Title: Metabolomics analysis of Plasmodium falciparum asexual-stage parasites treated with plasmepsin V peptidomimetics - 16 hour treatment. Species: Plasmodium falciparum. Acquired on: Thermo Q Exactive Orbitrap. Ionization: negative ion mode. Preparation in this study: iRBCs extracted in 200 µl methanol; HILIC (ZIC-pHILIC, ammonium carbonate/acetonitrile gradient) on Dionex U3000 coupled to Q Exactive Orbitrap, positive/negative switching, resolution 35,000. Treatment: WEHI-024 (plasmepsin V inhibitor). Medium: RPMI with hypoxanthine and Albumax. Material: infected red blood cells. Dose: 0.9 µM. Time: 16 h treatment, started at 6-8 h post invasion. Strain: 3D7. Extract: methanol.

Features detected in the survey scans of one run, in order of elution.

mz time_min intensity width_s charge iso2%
682.933 10.07 1.9e5 25 - -
247.093 10.07 1.5e5 11 - -
577.969 10.07 1.2e5 8 - -
590.815 10.07 9.5e4 6 - -
489.419 10.07 7.5e4 7 - -
613.803 10.07 6.5e4 11 - -
618.959 10.09 1.2e5 7 - -
450.023 10.09 1.0e5 7 - -
555.988 10.09 9.7e4 11 - -
477.926 10.09 9.0e4 13 - -
519.918 10.09 6.9e4 12 - -
488.917 10.10 3.3e5 16 - -
633.177 10.10 1.2e5 11 - -
696.017 10.10 1.0e5 4 - -
535.311 10.10 7.1e4 21 - -
100.998 10.10 6.2e4 15 - -
407.028 10.12 9.6e4 25 - -
894.860 10.12 8.6e4 11 - -
753.068 10.12 7.5e4 7 - -
766.915 10.13 1.3e5 21 - -
125.900 10.13 1.2e5 29 - -
204.088 10.13 8.7e4 20 - -
629.950 10.13 6.0e4 11 - -
227.202 10.15 7.5e4 17 - -
632.174 10.16 2.5e5 64 - -
638.968 10.16 2.2e5 21 - -
250.037 10.16 1.5e5 27 - -
788.897 10.16 1.3e5 17 - -
473.001 10.16 7.9e4 7 - -
472.006 10.18 1.6e5 20 - -
512.994 10.18 1.2e5 14 - -
190.010 10.19 3.2e5 14 - -
255.982 10.19 2.0e5 12 - -
652.791 10.19 1.4e5 16 - -
908.709 10.19 1.3e5 19 - -
361.946 10.19 1.2e5 6 - -
489.303 10.19 1.1e5 15 - -
388.116 10.19 1.0e5 15 - -
295.974 10.21 1.1e5 10 - -
156.943 10.21 1.0e5 21 - -
661.951 10.21 9.2e4 16 - -
438.236 10.21 8.9e4 8 - -
569.265 10.21 6.9e4 7 - -
222.915 10.23 8.5e4 18 - -
515.330 10.24 2.1e5 50 - -
741.502 10.24 1.2e5 9 - -
212.018 10.24 9.7e4 7 - -
713.475 10.24 8.3e4 11 - -
679.505 10.24 8.3e4 20 - -
93.973 10.26 1.1e5 5 - -
237.044 10.27 3.3e5 12 - -
565.976 10.27 1.6e5 11 - -
488.309 10.27 9.2e4 18 - -
744.932 10.27 8.8e4 11 - -
202.109 10.29 1.3e5 12 - -
685.027 10.30 1.0e5 5 - -
837.048 10.30 1.0e5 9 - -
643.034 10.30 1.0e5 12 - -
225.173 10.30 5.3e4 158 - -
487.306 10.32 3.3e5 26 - -
116.935 10.32 1.1e5 12 - -
214.069 10.32 1.0e5 11 - -
286.091 10.32 5.5e4 5 - -
170.080 10.33 2.2e5 11 - -
815.067 10.33 1.9e5 14 - -
793.083 10.33 1.5e5 8 - -
319.095 10.33 1.3e5 7 - -
921.031 10.33 1.2e5 8 - -
753.066 10.33 1.2e5 3 - -
196.062 10.35 6.7e4 11 - -
632.044 10.35 5.8e4 6 - -
510.992 10.36 2.9e5 33 - -
348.092 10.36 2.4e5 14 - -
647.102 10.38 3.5e5 12 - -
692.433 10.38 2.4e5 13 - -
687.121 10.38 1.5e5 6 - -
101.736 10.38 8.1e4 8 - -
158.119 10.38 8.1e4 12 - -
969.183 10.39 1.8e5 12 - -
122.963 10.39 9.3e4 6 - -
710.103 10.39 8.9e4 12 - -
167.058 10.39 7.9e4 6 - -
301.061 10.41 3.3e5 24 - -
155.010 10.41 1.8e5 5 - -
278.087 10.41 1.6e5 18 - -
188.931 10.41 9.3e4 4 - -
93.973 10.43 2.7e5 11 - -
345.052 10.43 2.1e5 18 - -
237.188 10.44 1.8e5 5 - -
262.073 10.46 2.3e5 5 - -
780.240 10.46 2.0e5 13 - -
321.074 10.47 2.8e5 14 - -
885.202 10.49 2.8e5 10 - -
100.982 10.49 1.3e5 8 - -
1039.315 10.49 1.1e5 5 - -
731.084 10.50 2.9e5 17 - -
781.236 10.50 9.5e4 14 - -
92.067 10.50 8.6e4 17 - -
626.121 10.52 2.7e5 7 - -
973.371 10.52 2.2e5 5 - -
464.264 10.52 7.8e4 9 - -
235.075 10.53 2.8e5 7 - -
250.037 10.53 1.3e5 8 - -
687.120 10.53 1.2e5 11 - -
541.136 10.55 3.4e5 16 - -
259.021 10.55 2.6e5 5 - -
841.238 10.56 2.7e5 10 - -
448.180 10.56 2.6e5 8 - -
864.224 10.56 2.3e5 7 - -
665.139 10.56 1.0e5 8 - -
135.031 10.56 7.3e4 7 - -
101.061 10.56 6.9e4 9 - -
605.136 10.58 2.9e5 5 - -
101.735 10.58 7.6e4 5 - -
918.603 10.59 1.9e5 16 - -
106.981 10.59 1.2e5 18 - -
354.171 10.62 1.9e5 14 - -
237.031 10.62 1.3e5 6 - -
239.140 10.62 7.7e4 6 - -
136.999 10.64 1.5e5 74 - -
406.034 10.64 1.4e5 7 - -
969.185 10.65 1.2e5 7 - -
322.069 10.67 3.0e5 7 - -
643.036 10.67 1.6e5 4 - -
753.068 10.67 1.0e5 5 - -
185.971 10.67 7.6e4 30 - -
696.017 10.68 1.1e5 4 - -
565.976 10.68 1.1e5 6 - -
632.043 10.68 8.2e4 5 - -
487.306 10.70 2.2e5 10 - -
510.993 10.70 2.1e5 7 - -
144.030 10.70 1.5e5 12 - -
638.969 10.70 1.3e5 5 - -
766.917 10.70 1.1e5 7 - -
472.006 10.70 9.2e4 8 - -
788.896 10.70 8.0e4 7 - -
596.971 10.70 6.8e4 4 - -
121.030 10.70 6.3e4 5 - -
482.117 10.70 5.9e4 7 - -
660.950 10.72 2.4e5 8 - -
455.932 10.72 1.7e5 7 2 -
682.933 10.72 1.4e5 7 - -
435.935 10.72 1.2e5 7 - -
633.177 10.72 8.4e4 53 - -
460.135 10.72 8.2e4 8 - -
489.303 10.72 7.8e4 7 - -
488.917 10.73 2.0e5 10 - -
228.956 10.73 1.0e5 36 - -
473.311 10.73 9.8e4 64 1 -
123.971 10.73 7.3e4 7 - -
116.072 10.75 2.8e5 14 - -
189.943 10.75 1.2e5 34 - -
761.483 10.75 6.4e4 24 - -
171.139 10.75 5.7e4 41 - -
136.040 10.76 1.6e5 13 - -
96.988 10.76 1.3e5 32 - -
284.036 10.76 1.1e5 11 - -
126.020 10.76 6.4e4 9 - -
272.922 10.78 3.1e5 98 - -
240.047 10.78 1.3e5 13 - -
324.029 10.78 7.4e4 10 - -
130.098 10.78 6.8e4 10 - -
145.979 10.78 6.8e4 56 - -
262.029 10.78 6.3e4 10 - -
473.983 10.78 5.4e4 12 - -
346.011 10.79 1.1e5 10 - -
390.001 10.79 7.5e4 13 - -
835.841 10.79 5.6e4 8 - -
601.930 10.79 5.4e4 9 - -
170.080 10.81 3.4e5 14 - -
516.330 10.81 3.2e5 19 1 -
283.164 10.81 1.5e5 10 1 -
411.983 10.81 1.3e5 11 - -
119.035 10.81 1.1e5 22 - -
247.166 10.81 8.9e4 10 - -
495.965 10.81 8.0e4 9 - -
517.947 10.81 7.2e4 10 - -
306.018 10.81 6.9e4 13 - -
190.944 10.81 6.2e4 32 - -
444.421 10.81 6.0e4 13 - -
391.438 10.81 5.8e4 14 - -
215.065 10.83 2.1e5 13 1 -
447.981 10.83 8.9e4 10 - -
659.910 10.83 7.0e4 14 - -
230.936 10.83 5.9e4 47 - -
288.157 10.84 3.0e5 24 - -
130.105 10.84 6.5e4 6 - -
689.338 10.84 5.3e4 7 - -
102.990 10.84 5.2e4 13 - -
214.070 10.86 3.1e5 15 1 5
268.924 10.86 2.7e5 95 - -
553.945 10.86 1.3e5 13 - -
487.973 10.86 1.1e5 13 - -
246.942 10.86 7.6e4 65 - -
101.989 10.86 7.3e4 44 - -
250.940 10.87 7.8e4 17 - -
593.937 10.87 6.9e4 12 - -
623.913 10.87 6.4e4 11 - -
652.788 10.89 1.7e5 39 - -
101.981 10.89 1.7e5 20 - -
207.954 10.90 5.7e4 47 - -
289.160 10.90 5.2e4 18 - -
356.904 10.92 1.4e5 95 - -
145.971 10.92 1.3e5 15 - -
382.173 10.94 1.9e5 15 - -
590.815 10.94 1.2e5 68 - -
379.882 10.94 6.3e4 12 - -
207.945 10.94 5.6e4 14 - -
546.823 10.95 3.5e5 79 - -
378.886 10.97 2.5e5 84 - -
696.780 10.97 7.2e4 14 - -
314.900 10.99 1.3e5 43 - -
336.897 10.99 9.7e4 63 - -
897.710 10.99 7.0e4 15 - -
683.441 10.99 5.5e4 8 - -
685.778 11.00 1.7e5 16 1 -
802.745 11.00 1.2e5 16 - -
114.936 11.00 1.2e5 172 - -
401.370 11.00 1.1e5 51 - -
568.834 11.00 9.8e4 49 - -
368.384 11.00 9.4e4 56 2 -
877.709 11.00 7.1e4 14 - -
621.817 11.00 6.0e4 21 - -
559.815 11.02 1.9e5 21 - -
665.779 11.02 1.9e5 18 - -
908.710 11.02 1.5e5 66 - -
1014.674 11.02 1.4e5 61 1 -
844.726 11.02 9.2e4 16 - -
1098.657 11.02 7.8e4 38 - -
970.685 11.02 7.0e4 17 - -
1036.656 11.03 1.6e5 30 - -
348.388 11.03 1.4e5 22 2 -
738.759 11.03 1.3e5 18 - -
771.745 11.03 1.1e5 18 - -
825.730 11.03 8.5e4 56 1 -
462.869 11.05 9.7e4 70 - -
473.859 11.05 6.6e4 46 - -
579.812 11.07 2.0e5 43 - -
440.887 11.07 1.2e5 90 - -
791.743 11.07 9.1e4 15 - -
171.066 11.07 8.9e4 29 - -
401.871 11.08 1.7e5 69 - -
632.795 11.08 1.2e5 41 - -
295.907 11.08 9.0e4 81 - -
526.833 11.08 8.4e4 51 - -
233.021 11.08 7.0e4 14 - -
187.098 11.10 5.8e4 21 - -
389.877 11.11 1.5e5 58 - -
453.850 11.11 9.2e4 47 - -
758.755 11.11 9.2e4 41 - -
233.078 11.11 7.4e4 13 - -
665.331 11.13 5.2e4 13 - -
229.935 11.15 8.0e4 96 - -
248.114 11.16 9.2e4 14 - -
186.114 11.16 8.2e4 14 - -
465.937 11.18 1.2e5 15 1 -
571.901 11.18 1.2e5 13 - -
613.801 11.18 8.4e4 62 - -
179.056 11.18 8.3e4 16 - -
399.965 11.18 6.8e4 12 - -
319.077 11.19 1.7e5 11 1 -
437.168 11.19 5.7e4 15 - -
115.076 11.19 5.5e4 36 - -
505.929 11.21 1.0e5 15 - -
677.867 11.21 7.9e4 12 - -
96.988 11.21 6.9e4 25 - -
611.894 11.21 6.0e4 14 - -
272.019 11.24 5.5e4 20 - -
124.991 11.26 1.2e5 14 - -
167.035 11.26 6.4e4 16 - -
265.057 11.27 1.1e5 18 1 -
542.957 11.29 9.3e4 15 - -
331.029 11.31 1.0e5 17 1 -
363.120 11.31 8.9e4 14 1 -
157.026 11.32 2.7e5 16 1 -
232.083 11.32 1.8e5 16 1 -
436.993 11.32 9.5e4 17 - -
371.022 11.32 7.6e4 17 - -
402.872 11.32 7.4e4 77 - -
648.923 11.32 5.4e4 18 - -
385.945 11.34 1.3e5 18 2 -
365.949 11.34 1.0e5 15 2 -
476.986 11.34 7.3e4 20 - -
418.931 11.37 1.3e5 17 2 -
438.927 11.37 1.2e5 16 - -
471.913 11.39 1.0e5 21 2 -
431.868 11.40 9.4e4 32 - -
654.789 11.40 9.0e4 18 - -
185.093 11.42 3.1e5 16 - -
221.082 11.42 9.8e4 194 - -
332.147 11.45 7.7e4 16 - -
335.900 11.47 8.7e4 86 - -
116.929 11.48 2.4e5 104 - -
507.835 11.48 6.4e4 62 - -
215.104 11.50 3.0e5 21 1 -
170.997 11.50 8.6e4 98 - -
325.185 11.50 8.3e4 167 1 -
355.873 11.50 5.8e4 36 - -
364.874 11.55 1.6e5 46 - -
450.842 11.57 1.1e5 39 - -
209.067 11.57 7.8e4 17 - -
137.036 11.58 9.1e4 16 - -
169.098 11.58 8.6e4 166 - -
311.169 11.58 8.4e4 160 - -
196.109 11.60 1.6e5 14 - -
417.857 11.60 1.1e5 44 - -
163.061 11.63 1.0e5 21 - -
168.050 11.66 9.4e4 170 - -
470.838 11.68 5.6e4 35 - -
350.103 11.71 7.0e4 15 1 -
611.957 11.71 6.0e4 55 - -
523.820 11.73 5.4e4 14 - -
503.824 11.74 6.2e4 40 - -
175.073 11.74 5.8e4 20 - -
258.909 11.76 7.1e4 44 - -
589.912 11.76 5.9e4 54 - -
220.083 11.78 3.1e5 37 - -
397.860 11.78 1.3e5 44 - -
283.078 11.79 6.6e4 43 - -
344.878 11.81 1.8e5 49 - -
224.166 11.81 7.2e4 150 - -
119.035 11.82 2.9e5 40 - -
291.895 11.82 2.1e5 46 - -
311.892 11.82 1.6e5 40 - -
500.816 11.82 1.1e5 51 - -
167.058 11.84 1.1e5 167 - -
225.100 11.86 6.2e4 17 - -
128.072 11.87 2.0e5 14 - -
100.040 11.87 1.0e5 38 - -
238.913 11.91 9.2e4 47 - -
340.001 11.91 5.9e4 14 - -
191.056 11.92 1.0e5 19 1 -
126.905 11.94 1.0e5 18 - -
211.084 11.94 6.8e4 19 - -
377.983 11.97 1.2e5 71 - -
94.981 11.99 2.1e5 12 - -
105.019 11.99 1.1e5 17 - -
254.067 12.00 1.2e5 16 1 -
434.843 12.02 9.2e4 72 - -
483.947 12.02 6.6e4 76 - -
201.125 12.04 2.0e5 16 1 -
256.059 12.04 5.6e4 45 - -
87.009 12.05 2.5e5 11 - -
156.064 12.08 1.4e5 15 - -
255.133 12.08 1.1e5 11 - -
129.019 12.08 9.3e4 33 - -
105.936 12.08 6.2e4 163 - -
122.976 12.08 5.3e4 99 - -
200.054 12.10 1.3e5 18 - -
337.162 12.10 9.4e4 15 1 -
539.929 12.10 8.6e4 15 - -
473.957 12.10 6.6e4 13 - -
540.811 12.10 5.5e4 22 - -
606.781 12.12 5.4e4 56 - -
312.011 12.13 1.5e5 76 - -
87.009 12.17 3.3e5 7 - -
165.041 12.18 2.0e5 19 - -
245.114 12.18 1.3e5 14 - -
253.117 12.18 8.1e4 11 - -
398.131 12.18 6.9e4 21 - -
205.083 12.18 5.4e4 20 - -
209.067 12.20 7.3e4 16 - -
87.009 12.21 3.2e5 12 - -
224.056 12.23 1.5e5 15 1 -
199.023 12.23 1.2e5 26 - -
139.040 12.28 6.2e4 13 - -
569.265 12.29 1.4e5 89 1 -
577.904 12.29 8.4e4 18 1 -
409.968 12.29 6.1e4 16 - -
198.039 12.31 1.0e5 19 - -
629.379 12.31 7.7e4 23 - -
325.985 12.33 2.3e5 16 1 -
431.949 12.33 2.2e5 17 1 -
251.101 12.33 2.1e5 13 1 -
471.942 12.33 1.7e5 17 1 -
537.913 12.33 1.6e5 17 1 -
643.879 12.33 7.3e4 19 - -
222.039 12.33 5.8e4 20 - -
566.393 12.34 7.0e4 16 1 -
260.013 12.34 6.9e4 11 - -
465.924 12.34 6.8e4 17 - -
319.968 12.34 6.4e4 13 - -
365.977 12.36 1.9e5 15 - -
154.049 12.38 1.2e5 19 - -
425.932 12.38 9.9e4 17 - -
291.092 12.39 1.1e5 19 - -
531.896 12.39 7.9e4 17 - -
325.144 12.39 5.3e4 17 - -
206.047 12.41 1.6e5 157 1 -
359.960 12.41 7.9e4 17 - -
417.976 12.44 7.6e4 83 - -
272.019 12.44 5.6e4 56 - -
262.907 12.49 1.5e5 60 - -
394.851 12.52 1.4e5 71 - -
260.114 12.52 1.1e5 13 1 -
290.029 12.52 1.1e5 63 - -
306.897 12.52 8.7e4 47 - -
416.842 12.52 8.4e4 66 - -
288.885 12.52 7.2e4 17 - -
222.915 12.54 3.3e5 82 - -
